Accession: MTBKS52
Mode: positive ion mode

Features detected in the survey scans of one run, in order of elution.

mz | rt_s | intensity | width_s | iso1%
101.507 | 667 | 7.1e0 | 4 | -
125.971 | 667 | 6.7e0 | 3 | -
109.520 | 667 | 4.1e0 | 6 | -
102.130 | 667 | 5.1e0 | 5 | -
387.803 | 667 | 3.0e0 | 7 | -
140.993 | 668 | 2.3e1 | 15 | -
115.965 | 668 | 2.2e1 | 14 | -
101.009 | 668 | 5.1e0 | 3 | -
579.284 | 669 | 3.2e1 | 6 | -
240.101 | 669 | 6.1e0 | 3 | -
427.793 | 669 | 2.0e0 | 4 | -
632.204 | 670 | 1.2e1 | 6 | -
101.075 | 670 | 9.1e0 | 6 | -
532.368 | 670 | 5.1e0 | 6 | -
139.990 | 670 | 3.7e1 | 19 | -
241.888 | 670 | 3.2e1 | 10 | -
115.968 | 670 | 2.8e1 | 8 | -
153.003 | 670 | 5.1e0 | 3 | -
171.153 | 670 | 4.1e0 | 6 | -
101.969 | 670 | 4.1e0 | 3 | -
182.984 | 671 | 2.5e1 | 5 | -
199.993 | 671 | 9.1e0 | 3 | -
158.004 | 671 | 1.3e1 | 5 | -
100.012 | 672 | 1.2e1 | 9 | -
163.994 | 672 | 6.1e0 | 4 | -
149.030 | 672 | 5.1e0 | 5 | -
579.275 | 672 | 1.9e1 | 4 | -
258.883 | 672 | 9.4e0 | 4 | -
188.977 | 672 | 5.1e0 | 4 | -
406.194 | 672 | 3.0e0 | 5 | -
201.009 | 673 | 8.1e0 | 4 | -
558.162 | 674 | 9.5e0 | 4 | -
141.001 | 674 | 1.7e1 | 5 | -
184.989 | 675 | 3.1e1 | 12 | -
145.932 | 675 | 7.4e0 | 5 | -
113.521 | 675 | 4.1e0 | 4 | -
151.979 | 675 | 3.0e0 | 4 | -
112.955 | 676 | 9.2e0 | 4 | -
561.151 | 676 | 7.1e0 | 4 | -
146.990 | 676 | 4.1e0 | 3 | -
